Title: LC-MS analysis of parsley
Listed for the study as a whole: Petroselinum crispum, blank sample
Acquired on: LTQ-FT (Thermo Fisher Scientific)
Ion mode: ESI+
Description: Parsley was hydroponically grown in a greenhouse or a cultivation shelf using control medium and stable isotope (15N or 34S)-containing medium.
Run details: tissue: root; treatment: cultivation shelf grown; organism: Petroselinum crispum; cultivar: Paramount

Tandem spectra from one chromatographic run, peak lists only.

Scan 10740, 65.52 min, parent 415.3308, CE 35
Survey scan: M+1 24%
148.082 : 2; 162.085 : 1; 188.209 : 1; 200.226 : 2; 204.248 : 7; 212.141 : 2; 226.203 : 2; 227.287 : 2; 230.247 : 2; 239.156 : 2
244.129 : 2; 284.234 : 1; 285.145 : 2; 286.330 : 1; 288.300 : 2; 296.325 : 8; 314.384 : 2; 318.315 : 2; 324.253 : 30; 326.282 : 4
327.325 : 2; 328.401 : 17; 338.378 : 4; 356.347 : 100; 383.200 : 1; 397.359 : 8; 398.420 : 3; 405.979 : 2

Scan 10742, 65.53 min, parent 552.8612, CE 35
191.038 : 10; 275.090 : 14; 276.233 : 11; 277.088 : 18; 279.319 : 79; 280.346 : 17; 285.121 : 10; 324.262 : 15; 389.313 : 10; 404.285 : 11
405.469 : 27; 423.443 : 100; 450.389 : 16; 476.855 : 13; 478.783 : 20; 479.385 : 40; 483.393 : 35; 487.829 : 23; 488.572 : 30; 494.478 : 10
506.341 : 19; 514.952 : 19; 517.424 : 22; 520.441 : 9; 534.427 : 58; 535.473 : 62; 543.596 : 58; 544.342 : 13

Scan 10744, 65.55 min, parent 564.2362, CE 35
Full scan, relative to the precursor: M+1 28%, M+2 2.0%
184.069 : 16; 221.100 : 11; 259.206 : 23; 271.092 : 5; 273.261 : 6; 275.270 : 5; 279.215 : 5; 291.118 : 36; 333.207 : 6; 334.289 : 7
367.227 : 28; 388.359 : 23; 401.263 : 8; 404.373 : 5; 417.239 : 29; 418.287 : 96; 419.287 : 87; 420.242 : 66; 435.421 : 12; 436.395 : 27
437.292 : 71; 463.356 : 18; 473.441 : 9; 490.337 : 9; 491.277 : 40; 520.327 : 8; 548.317 : 100; 549.284 : 11

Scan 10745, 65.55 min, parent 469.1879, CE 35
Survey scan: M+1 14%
151.011 : 2; 205.073 : 1; 233.255 : 4; 243.139 : 1; 261.238 : 100; 293.168 : 9; 365.200 : 1; 383.300 : 2; 450.309 : 5; 451.308 : 6

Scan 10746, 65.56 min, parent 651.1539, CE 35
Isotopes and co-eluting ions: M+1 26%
184.152 : 4; 271.178 : 100; 313.259 : 1; 379.199 : 1; 403.331 : 2; 433.139 : 5; 475.129 : 5; 489.684 : 1; 501.307 : 3; 503.022 : 1
519.279 : 64; 565.210 : 4; 567.345 : 1; 572.222 : 1; 576.323 : 1; 577.752 : 1; 589.593 : 1; 590.933 : 1; 604.281 : 2; 606.990 : 1
615.659 : 1; 618.365 : 1; 619.273 : 1; 626.425 : 3; 632.459 : 5; 633.436 : 3; 642.998 : 1

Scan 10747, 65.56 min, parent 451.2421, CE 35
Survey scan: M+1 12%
161.877 : 9; 200.934 : 8; 243.139 : 22; 261.174 : 21; 272.271 : 17; 273.189 : 37; 274.198 : 10; 277.086 : 10; 279.260 : 10; 290.362 : 13
291.239 : 48; 300.300 : 15; 305.227 : 100; 318.302 : 9; 329.403 : 8; 351.069 : 10; 376.988 : 13; 392.937 : 14; 401.294 : 32; 402.460 : 8
405.473 : 9; 407.192 : 14; 415.256 : 21; 416.007 : 11; 417.365 : 62; 419.078 : 36; 432.301 : 28; 433.310 : 99

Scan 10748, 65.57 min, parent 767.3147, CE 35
507.296 : 10; 563.541 : 15; 564.287 : 22; 581.750 : 9; 605.688 : 12; 612.571 : 30; 617.671 : 16; 630.565 : 9; 637.411 : 21; 652.699 : 14
695.609 : 17; 704.930 : 25; 705.536 : 100; 717.663 : 16; 721.287 : 22; 722.695 : 35; 723.573 : 19; 726.568 : 12; 731.393 : 16; 735.030 : 11
739.657 : 20; 743.494 : 21; 747.813 : 11; 748.611 : 27; 749.362 : 78; 750.563 : 10; 757.934 : 23; 758.758 : 18

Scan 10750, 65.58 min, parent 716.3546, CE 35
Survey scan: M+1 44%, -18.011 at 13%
274.145 : 26; 308.202 : 5; 391.403 : 9; 397.377 : 3; 409.432 : 15; 419.142 : 6; 425.035 : 10; 425.692 : 6; 442.913 : 6; 443.514 : 14
466.433 : 5; 551.493 : 12; 569.401 : 100; 585.829 : 3; 587.443 : 30; 641.559 : 16; 644.752 : 3; 654.475 : 7; 659.696 : 3; 669.821 : 7
670.730 : 3; 672.637 : 5; 674.414 : 3; 680.309 : 3; 681.238 : 6; 686.978 : 3; 698.356 : 75; 699.313 : 4

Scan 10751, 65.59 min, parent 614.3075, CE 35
289.099 : 9; 298.302 : 6; 307.291 : 8; 343.193 : 8; 353.174 : 11; 362.791 : 6; 412.322 : 9; 428.143 : 6; 437.398 : 7; 453.339 : 16
454.305 : 15; 466.080 : 7; 467.217 : 27; 468.208 : 9; 483.653 : 8; 485.578 : 7; 521.357 : 6; 540.731 : 8; 550.392 : 8; 551.498 : 6
564.345 : 42; 570.238 : 7; 577.373 : 7; 581.300 : 14; 582.380 : 24; 591.676 : 6; 595.387 : 57; 596.373 : 100

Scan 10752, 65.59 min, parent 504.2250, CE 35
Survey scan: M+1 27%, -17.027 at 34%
253.225 : 7; 261.263 : 17; 309.186 : 8; 351.000 : 9; 366.372 : 21; 371.134 : 8; 408.775 : 7; 413.403 : 9; 425.083 : 8; 430.160 : 33
430.907 : 15; 439.536 : 38; 440.700 : 12; 442.251 : 10; 444.840 : 11; 451.037 : 10; 451.677 : 12; 455.112 : 8; 460.257 : 9; 463.002 : 15
466.266 : 11; 468.156 : 15; 469.140 : 100; 476.746 : 8; 485.323 : 25; 486.401 : 42; 487.195 : 28; 495.254 : 31

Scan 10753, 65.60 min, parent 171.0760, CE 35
66.976 : 1; 72.032 : 4; 76.989 : 3; 84.050 : 5; 88.942 : 73; 90.963 : 1; 92.993 : 2; 97.049 : 3; 101.121 : 2; 105.058 : 1
109.094 : 10; 111.065 : 16; 112.055 : 2; 112.908 : 7; 123.096 : 1; 125.155 : 6; 125.910 : 4; 128.006 : 1; 128.978 : 21; 130.015 : 100
133.063 : 2; 135.101 : 5; 139.032 : 1; 143.001 : 37; 149.819 : 1; 153.019 : 59; 154.084 : 6; 156.102 : 6

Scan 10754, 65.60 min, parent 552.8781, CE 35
277.276 : 12; 278.250 : 22; 279.345 : 36; 356.678 : 11; 365.337 : 15; 373.659 : 11; 381.686 : 25; 404.150 : 13; 405.336 : 54; 423.276 : 55
459.495 : 13; 465.325 : 23; 477.450 : 12; 478.542 : 40; 479.398 : 31; 485.886 : 15; 487.744 : 37; 488.369 : 16; 495.701 : 14; 506.331 : 34
507.102 : 17; 508.019 : 18; 516.512 : 15; 534.347 : 74; 535.399 : 100; 536.434 : 15; 543.495 : 56; 544.570 : 24

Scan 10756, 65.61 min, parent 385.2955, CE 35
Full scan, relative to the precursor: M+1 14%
130.022 : 2; 148.107 : 8; 161.992 : 2; 172.090 : 2; 174.039 : 6; 189.206 : 3; 204.230 : 3; 216.119 : 2; 218.265 : 2; 227.193 : 2
234.204 : 3; 241.897 : 2; 244.308 : 3; 246.281 : 4; 247.163 : 2; 255.217 : 2; 270.294 : 5; 284.287 : 2; 286.246 : 78; 312.330 : 21
325.402 : 8; 329.353 : 35; 337.229 : 13; 340.341 : 2; 349.297 : 2; 354.328 : 55; 367.277 : 19; 368.355 : 100

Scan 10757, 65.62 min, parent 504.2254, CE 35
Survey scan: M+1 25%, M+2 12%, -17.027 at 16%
179.039 : 5; 261.150 : 22; 285.194 : 7; 308.142 : 17; 309.239 : 5; 338.348 : 5; 350.041 : 6; 356.031 : 8; 365.254 : 7; 366.352 : 6
372.210 : 8; 378.874 : 5; 425.390 : 7; 430.256 : 36; 430.870 : 16; 439.056 : 29; 439.828 : 20; 443.931 : 5; 451.221 : 7; 454.325 : 10
458.472 : 8; 460.517 : 8; 467.892 : 6; 469.052 : 100; 476.285 : 7; 485.975 : 34; 486.653 : 23; 487.450 : 27

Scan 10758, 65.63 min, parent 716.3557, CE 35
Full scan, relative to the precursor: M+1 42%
274.204 : 37; 308.207 : 8; 388.473 : 2; 391.401 : 4; 401.258 : 5; 409.466 : 20; 418.055 : 3; 419.295 : 15; 425.319 : 17; 439.788 : 2
443.280 : 36; 466.295 : 3; 484.205 : 5; 537.561 : 3; 551.468 : 7; 569.434 : 100; 572.334 : 3; 587.360 : 22; 623.293 : 6; 641.432 : 16
652.729 : 2; 660.615 : 6; 672.354 : 6; 673.537 : 4; 679.722 : 3; 697.698 : 17; 698.466 : 63; 707.535 : 3

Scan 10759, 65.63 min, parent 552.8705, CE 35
261.125 : 13; 279.247 : 58; 329.353 : 18; 367.212 : 15; 373.293 : 16; 374.165 : 13; 391.297 : 28; 403.470 : 15; 405.235 : 91; 423.284 : 67
424.001 : 16; 477.385 : 15; 478.687 : 66; 479.570 : 88; 480.176 : 22; 483.280 : 31; 487.760 : 80; 492.419 : 25; 494.571 : 18; 506.130 : 50
512.702 : 22; 517.272 : 14; 520.366 : 27; 524.362 : 16; 534.362 : 100; 535.511 : 100; 543.300 : 43; 544.225 : 13

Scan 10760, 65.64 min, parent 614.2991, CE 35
213.128 : 9; 258.076 : 9; 339.406 : 11; 386.177 : 9; 401.912 : 12; 419.407 : 10; 438.295 : 14; 453.337 : 18; 454.385 : 9; 467.305 : 41
469.215 : 11; 482.549 : 9; 484.485 : 13; 497.536 : 10; 499.909 : 12; 533.389 : 19; 539.230 : 12; 549.979 : 10; 553.648 : 12; 564.239 : 52
574.794 : 9; 576.697 : 10; 578.388 : 18; 581.372 : 59; 582.587 : 47; 595.341 : 63; 596.356 : 100; 597.471 : 22

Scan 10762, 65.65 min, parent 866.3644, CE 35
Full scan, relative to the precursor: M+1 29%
286.991 : 2; 291.301 : 1; 301.982 : 3; 308.109 : 3; 310.145 : 2; 333.986 : 1; 359.226 : 5; 362.074 : 1; 377.132 : 4; 384.991 : 1
402.369 : 2; 430.964 : 2; 506.297 : 1; 533.240 : 1; 541.516 : 2; 545.513 : 2; 559.414 : 12; 643.475 : 1; 645.356 : 3; 662.319 : 4
719.334 : 3; 728.343 : 1; 737.404 : 100; 791.430 : 3; 846.353 : 1; 847.499 : 2; 848.512 : 4

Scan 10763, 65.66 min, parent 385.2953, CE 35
130.120 : 2; 147.990 : 7; 159.852 : 2; 174.167 : 6; 179.131 : 2; 189.110 : 5; 204.080 : 4; 214.065 : 2; 216.150 : 3; 218.244 : 6
227.229 : 2; 228.187 : 2; 234.238 : 2; 242.159 : 2; 244.281 : 2; 256.314 : 6; 270.252 : 7; 286.195 : 73; 311.300 : 3; 312.331 : 21
325.209 : 9; 326.342 : 3; 329.377 : 35; 337.340 : 16; 339.369 : 2; 354.318 : 63; 367.328 : 16; 368.348 : 100

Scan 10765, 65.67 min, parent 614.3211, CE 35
294.929 : 17; 379.658 : 18; 449.303 : 14; 454.300 : 21; 460.801 : 20; 467.282 : 56; 468.427 : 21; 470.396 : 16; 481.280 : 16; 485.359 : 43
527.989 : 20; 537.653 : 14; 549.430 : 24; 550.112 : 17; 551.551 : 14; 555.408 : 15; 564.315 : 83; 568.202 : 20; 569.311 : 20; 572.595 : 14
577.209 : 26; 581.322 : 51; 582.306 : 85; 587.633 : 20; 595.190 : 100; 596.222 : 92; 597.184 : 19; 604.575 : 21

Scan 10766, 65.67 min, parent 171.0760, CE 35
71.999 : 8; 76.987 : 3; 83.954 : 4; 89.019 : 84; 96.135 : 1; 104.940 : 1; 107.140 : 1; 108.992 : 6; 110.960 : 10; 112.871 : 12
118.030 : 1; 125.127 : 6; 126.073 : 1; 126.996 : 2; 128.055 : 2; 129.134 : 23; 130.014 : 100; 135.052 : 4; 136.158 : 1; 143.079 : 25
152.946 : 55; 153.925 : 4; 155.843 : 4

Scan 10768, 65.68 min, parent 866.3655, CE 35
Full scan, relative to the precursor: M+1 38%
287.163 : 2; 308.249 : 2; 334.062 : 1; 348.336 : 1; 359.366 : 3; 361.991 : 3; 377.255 : 5; 385.242 : 1; 431.323 : 1; 506.021 : 2
533.079 : 2; 558.251 : 1; 559.485 : 11; 645.399 : 4; 662.461 : 5; 681.107 : 1; 718.309 : 1; 719.473 : 2; 737.376 : 100; 773.141 : 2
791.348 : 6; 836.060 : 1; 847.541 : 2; 848.567 : 6; 849.500 : 2

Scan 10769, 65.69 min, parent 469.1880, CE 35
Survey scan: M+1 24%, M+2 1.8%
151.166 : 1; 177.222 : 2; 179.158 : 1; 205.076 : 1; 233.249 : 3; 234.232 : 2; 243.136 : 3; 244.196 : 1; 261.167 : 100; 262.255 : 70
293.160 : 11; 294.123 : 7; 365.060 : 1; 384.139 : 3; 429.321 : 3; 434.271 : 2; 451.459 : 5; 452.351 : 6; 461.093 : 1

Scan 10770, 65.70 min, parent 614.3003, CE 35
340.286 : 12; 342.055 : 9; 413.177 : 10; 438.303 : 21; 449.051 : 13; 452.516 : 17; 453.325 : 11; 454.324 : 17; 455.217 : 26; 467.302 : 26
471.454 : 12; 484.250 : 23; 485.455 : 14; 539.547 : 12; 549.138 : 17; 553.749 : 9; 560.359 : 9; 564.504 : 24; 566.492 : 10; 576.866 : 13
577.551 : 15; 578.369 : 18; 581.321 : 31; 582.243 : 35; 589.502 : 10; 595.346 : 67; 596.408 : 100; 605.302 : 21

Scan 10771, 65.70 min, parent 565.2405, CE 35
257.122 : 2; 271.176 : 29; 274.275 : 2; 289.167 : 2; 291.256 : 2; 308.343 : 1; 332.167 : 4; 333.075 : 1; 386.361 : 1; 403.337 : 2
417.278 : 100; 418.312 : 32; 433.132 : 13; 434.668 : 2; 435.285 : 22; 436.360 : 5; 461.385 : 3; 489.239 : 50; 490.334 : 17; 500.241 : 1
500.978 : 1; 520.378 : 14; 521.355 : 7; 529.081 : 1; 546.337 : 8; 547.361 : 5; 556.371 : 1

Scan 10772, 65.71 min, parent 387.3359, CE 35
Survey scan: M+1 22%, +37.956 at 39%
176.102 : 13; 188.097 : 100; 231.281 : 6; 258.226 : 2; 286.351 : 7; 287.356 : 2; 299.250 : 4; 313.295 : 1; 328.277 : 100; 355.398 : 3
356.251 : 1; 368.765 : 1; 369.450 : 7

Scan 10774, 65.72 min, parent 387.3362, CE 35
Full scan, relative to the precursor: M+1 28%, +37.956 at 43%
133.103 : 2; 176.113 : 14; 188.075 : 99; 208.192 : 3; 231.200 : 6; 257.285 : 1; 299.257 : 6; 328.327 : 100; 369.283 : 4; 370.436 : 2

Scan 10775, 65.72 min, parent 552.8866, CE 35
277.057 : 14; 306.013 : 15; 359.233 : 13; 367.419 : 12; 400.749 : 12; 403.454 : 19; 404.431 : 17; 405.383 : 73; 406.389 : 16; 422.076 : 13
423.355 : 46; 459.296 : 12; 463.308 : 17; 471.555 : 12; 475.525 : 18; 477.229 : 12; 478.967 : 55; 483.028 : 17; 487.943 : 64; 495.473 : 12
497.117 : 15; 506.432 : 15; 507.555 : 22; 520.470 : 31; 534.315 : 73; 535.279 : 100; 543.515 : 82; 544.595 : 15

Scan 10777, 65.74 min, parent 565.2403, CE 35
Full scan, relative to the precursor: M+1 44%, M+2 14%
179.085 : 4; 257.161 : 3; 271.103 : 44; 274.279 : 4; 291.265 : 3; 332.117 : 8; 333.147 : 3; 386.362 : 4; 403.052 : 3; 417.272 : 100
418.260 : 42; 419.219 : 2; 433.195 : 23; 435.177 : 32; 436.374 : 7; 461.294 : 4; 462.440 : 2; 489.247 : 73; 490.293 : 26; 518.459 : 2
520.389 : 23; 521.463 : 17; 528.294 : 3; 529.471 : 3; 532.460 : 2; 546.374 : 11; 547.320 : 10; 555.766 : 2

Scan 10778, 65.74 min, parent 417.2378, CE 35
130.077 : 1; 245.119 : 1; 256.281 : 16; 271.170 : 1; 274.255 : 1; 288.233 : 100; 329.096 : 1; 357.239 : 4; 368.316 : 1; 385.269 : 13
389.318 : 1; 398.675 : 1; 400.161 : 33

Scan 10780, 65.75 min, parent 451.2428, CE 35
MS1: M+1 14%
161.978 : 6; 243.259 : 18; 261.060 : 15; 272.200 : 8; 273.257 : 18; 275.290 : 13; 277.278 : 6; 287.136 : 6; 290.267 : 10; 291.222 : 35
304.367 : 40; 305.191 : 100; 307.187 : 9; 337.295 : 5; 347.211 : 10; 365.248 : 13; 374.420 : 6; 383.366 : 7; 387.259 : 6; 391.240 : 12
401.224 : 31; 405.415 : 8; 407.147 : 8; 415.301 : 26; 416.355 : 14; 417.438 : 40; 419.183 : 44; 433.395 : 75

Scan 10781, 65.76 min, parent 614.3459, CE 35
348.885 : 6; 370.410 : 7; 397.374 : 9; 401.975 : 17; 454.334 : 12; 467.079 : 40; 471.154 : 6; 472.244 : 12; 484.521 : 8; 514.529 : 8
521.123 : 8; 523.677 : 7; 540.657 : 12; 549.818 : 8; 554.447 : 13; 556.553 : 6; 559.184 : 8; 564.370 : 26; 567.466 : 7; 576.003 : 14
577.266 : 10; 578.372 : 14; 581.513 : 30; 582.370 : 35; 586.516 : 7; 595.479 : 58; 596.349 : 100; 597.457 : 7

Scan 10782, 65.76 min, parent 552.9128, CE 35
275.087 : 10; 294.247 : 10; 361.114 : 13; 367.128 : 11; 377.262 : 27; 403.333 : 18; 405.214 : 100; 406.271 : 14; 423.250 : 37; 430.893 : 16
436.986 : 12; 451.470 : 14; 464.494 : 10; 465.311 : 10; 470.152 : 18; 477.460 : 22; 478.858 : 50; 479.722 : 14; 488.054 : 30; 492.667 : 10
493.339 : 11; 495.360 : 12; 518.464 : 10; 520.704 : 10; 534.292 : 81; 535.374 : 61; 536.380 : 10; 543.428 : 78

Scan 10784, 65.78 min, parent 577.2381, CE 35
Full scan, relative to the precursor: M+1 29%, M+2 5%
359.129 : 5; 360.289 : 3; 389.187 : 6; 400.379 : 7; 401.288 : 70; 402.291 : 37; 403.304 : 20; 404.263 : 9; 407.289 : 17; 408.192 : 5
412.377 : 5; 413.358 : 3; 430.454 : 4; 431.279 : 15; 448.202 : 6; 503.172 : 3; 513.231 : 4; 514.281 : 7; 515.347 : 4; 523.421 : 5
524.263 : 5; 531.514 : 4; 541.361 : 10; 542.268 : 15; 543.314 : 4; 559.316 : 100; 560.344 : 58; 561.289 : 8

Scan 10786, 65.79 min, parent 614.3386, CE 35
307.148 : 20; 356.921 : 16; 377.240 : 15; 387.187 : 22; 391.272 : 15; 404.218 : 17; 420.274 : 20; 428.130 : 24; 453.167 : 22; 454.481 : 21
467.141 : 46; 469.109 : 31; 471.097 : 26; 484.160 : 19; 485.362 : 25; 537.489 : 34; 539.394 : 26; 541.221 : 16; 564.229 : 60; 570.453 : 20
577.629 : 18; 578.603 : 25; 581.186 : 18; 582.312 : 100; 595.301 : 100; 596.219 : 85; 597.113 : 53; 599.546 : 17

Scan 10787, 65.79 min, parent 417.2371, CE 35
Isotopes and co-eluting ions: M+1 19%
256.199 : 15; 271.234 : 1; 288.222 : 100; 317.996 : 1; 357.299 : 3; 368.075 : 2; 371.430 : 1; 385.290 : 10; 389.384 : 2; 399.270 : 8
400.291 : 28

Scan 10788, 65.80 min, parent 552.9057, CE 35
191.062 : 11; 206.950 : 14; 337.168 : 13; 372.294 : 13; 404.351 : 21; 405.309 : 96; 406.493 : 21; 411.374 : 12; 423.337 : 49; 424.263 : 16
431.965 : 15; 452.517 : 15; 464.443 : 11; 465.266 : 15; 477.265 : 18; 479.347 : 19; 479.964 : 14; 488.225 : 33; 488.934 : 17; 491.102 : 11
493.334 : 12; 495.393 : 22; 507.422 : 13; 516.363 : 13; 517.317 : 14; 534.302 : 77; 535.422 : 100; 543.533 : 22

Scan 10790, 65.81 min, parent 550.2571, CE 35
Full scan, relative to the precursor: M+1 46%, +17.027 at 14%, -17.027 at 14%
189.060 : 17; 243.304 : 4; 261.298 : 2; 277.256 : 3; 291.328 : 2; 300.211 : 2; 308.095 : 1; 318.212 : 3; 326.377 : 1; 354.311 : 2
364.407 : 1; 372.420 : 14; 403.238 : 100; 404.189 : 2; 421.169 : 24; 428.747 : 3; 434.953 : 1; 457.171 : 3; 459.894 : 1; 475.303 : 14
493.496 : 1; 504.150 : 2; 505.988 : 2; 514.181 : 4; 531.586 : 8; 532.323 : 27; 541.257 : 3

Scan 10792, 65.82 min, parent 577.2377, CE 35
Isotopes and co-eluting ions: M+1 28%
290.030 : 2; 359.256 : 6; 371.272 : 2; 389.304 : 5; 400.706 : 9; 401.317 : 74; 402.281 : 9; 403.295 : 20; 407.053 : 14; 412.229 : 2
413.275 : 3; 430.365 : 3; 431.288 : 7; 448.365 : 5; 495.275 : 2; 496.564 : 2; 503.150 : 2; 513.371 : 3; 514.449 : 2; 524.354 : 3
531.351 : 8; 541.378 : 18; 542.476 : 8; 549.392 : 2; 559.277 : 100; 560.314 : 9; 567.300 : 2; 568.165 : 2

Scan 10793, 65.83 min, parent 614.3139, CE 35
243.122 : 16; 288.031 : 12; 339.042 : 23; 401.944 : 15; 417.447 : 14; 421.219 : 12; 425.275 : 13; 453.512 : 19; 454.366 : 33; 456.757 : 20
459.388 : 14; 467.346 : 65; 471.145 : 12; 484.145 : 17; 485.444 : 22; 493.057 : 12; 526.693 : 12; 541.564 : 33; 549.797 : 21; 552.429 : 12
564.390 : 47; 582.322 : 100; 583.897 : 37; 595.490 : 69; 596.399 : 99; 597.407 : 15; 602.281 : 12; 605.055 : 49

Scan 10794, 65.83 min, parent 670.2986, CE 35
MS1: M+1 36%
267.165 : 10; 295.032 : 17; 299.331 : 5; 313.273 : 8; 328.096 : 4; 331.087 : 7; 363.117 : 5; 420.211 : 5; 431.381 : 14; 473.410 : 8
483.287 : 4; 491.225 : 100; 492.239 : 4; 505.320 : 27; 509.300 : 89; 523.297 : 61; 524.422 : 4; 540.699 : 6; 541.309 : 43; 545.612 : 4
563.529 : 13; 595.424 : 57; 597.317 : 5; 620.430 : 12; 638.388 : 93; 651.777 : 11; 652.458 : 17; 656.550 : 5

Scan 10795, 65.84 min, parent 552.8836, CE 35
256.077 : 13; 308.107 : 12; 386.245 : 11; 404.718 : 13; 405.374 : 54; 406.379 : 18; 423.266 : 46; 430.854 : 18; 439.316 : 19; 455.335 : 10
472.854 : 10; 474.415 : 11; 477.208 : 14; 478.803 : 25; 479.914 : 15; 487.782 : 42; 490.585 : 12; 498.128 : 11; 505.830 : 17; 507.482 : 14
508.415 : 11; 516.972 : 26; 520.076 : 14; 524.484 : 10; 534.257 : 100; 535.321 : 71; 543.271 : 45; 543.936 : 33

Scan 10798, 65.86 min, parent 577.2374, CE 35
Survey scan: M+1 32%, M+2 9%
305.270 : 4; 359.185 : 14; 371.270 : 5; 389.167 : 7; 390.476 : 3; 401.231 : 94; 402.268 : 13; 403.274 : 23; 407.239 : 14; 412.458 : 3
413.279 : 2; 430.374 : 7; 431.257 : 7; 447.085 : 2; 448.222 : 7; 496.023 : 2; 512.826 : 2; 513.432 : 3; 514.351 : 3; 523.398 : 3
531.495 : 7; 532.465 : 3; 541.246 : 24; 542.441 : 9; 558.707 : 11; 559.343 : 100; 560.306 : 6; 567.883 : 3

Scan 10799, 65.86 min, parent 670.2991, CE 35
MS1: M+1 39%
215.087 : 3; 235.001 : 2; 267.218 : 6; 281.282 : 3; 295.188 : 13; 308.038 : 7; 313.219 : 8; 331.107 : 15; 345.216 : 7; 363.143 : 12
388.372 : 4; 416.234 : 5; 420.295 : 6; 431.265 : 16; 473.492 : 3; 491.274 : 100; 491.957 : 5; 505.364 : 13; 509.268 : 91; 523.276 : 62
541.298 : 55; 563.353 : 8; 577.240 : 2; 595.361 : 59; 620.489 : 7; 637.854 : 8; 638.466 : 88; 652.449 : 19

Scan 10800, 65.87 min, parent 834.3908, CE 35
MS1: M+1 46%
276.215 : 2; 313.077 : 1; 330.148 : 8; 359.117 : 2; 559.338 : 9; 672.389 : 1; 686.260 : 1; 687.270 : 3; 688.402 : 3; 705.394 : 100
779.742 : 1; 816.044 : 4; 816.702 : 2; 817.531 : 2

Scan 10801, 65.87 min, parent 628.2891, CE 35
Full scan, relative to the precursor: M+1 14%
384.183 : 1; 435.482 : 1; 467.257 : 1; 481.485 : 1; 499.187 : 1; 564.230 : 42; 596.206 : 100; 609.389 : 4; 610.372 : 4

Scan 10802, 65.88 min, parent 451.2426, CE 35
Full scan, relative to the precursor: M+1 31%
261.330 : 12; 272.251 : 11; 273.210 : 19; 274.132 : 21; 275.237 : 10; 291.101 : 20; 292.195 : 32; 304.354 : 18; 305.277 : 87; 306.220 : 45
308.204 : 13; 371.991 : 11; 378.945 : 20; 388.070 : 11; 391.100 : 15; 401.733 : 21; 402.467 : 19; 415.320 : 17; 416.287 : 16; 417.213 : 25
418.283 : 47; 419.276 : 36; 420.264 : 45; 433.369 : 41; 434.326 : 100; 435.392 : 10; 436.365 : 23; 442.811 : 9

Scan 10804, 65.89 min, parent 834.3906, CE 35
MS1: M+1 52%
276.102 : 3; 312.387 : 1; 330.215 : 6; 359.170 : 2; 559.391 : 7; 686.469 : 1; 687.390 : 3; 688.475 : 6; 705.486 : 100; 815.811 : 2
816.593 : 5; 817.427 : 2

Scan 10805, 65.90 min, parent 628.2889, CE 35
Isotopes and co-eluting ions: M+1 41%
435.333 : 3; 467.247 : 2; 564.213 : 49; 567.261 : 1; 581.214 : 1; 596.156 : 100; 609.490 : 4; 610.540 : 3; 619.647 : 1

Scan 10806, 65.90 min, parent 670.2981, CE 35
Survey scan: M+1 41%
267.169 : 9; 295.120 : 21; 313.161 : 6; 331.099 : 17; 332.172 : 10; 363.311 : 11; 388.345 : 6; 431.356 : 18; 432.432 : 11; 491.221 : 100
492.248 : 67; 505.371 : 14; 506.358 : 12; 509.247 : 95; 510.212 : 45; 523.261 : 75; 524.352 : 34; 541.171 : 49; 542.194 : 22; 564.349 : 6
595.370 : 52; 596.392 : 41; 620.468 : 10; 621.335 : 9; 638.281 : 92; 639.389 : 73; 652.446 : 21; 653.406 : 12

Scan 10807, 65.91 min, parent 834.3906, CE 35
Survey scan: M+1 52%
276.302 : 4; 277.248 : 1; 310.191 : 1; 313.144 : 2; 328.019 : 2; 330.205 : 11; 331.253 : 2; 359.141 : 1; 377.454 : 1; 443.364 : 1
456.346 : 1; 457.123 : 1; 559.453 : 10; 560.386 : 5; 687.566 : 5; 688.430 : 3; 705.397 : 100; 706.433 : 43; 799.485 : 1; 816.482 : 7
817.513 : 7
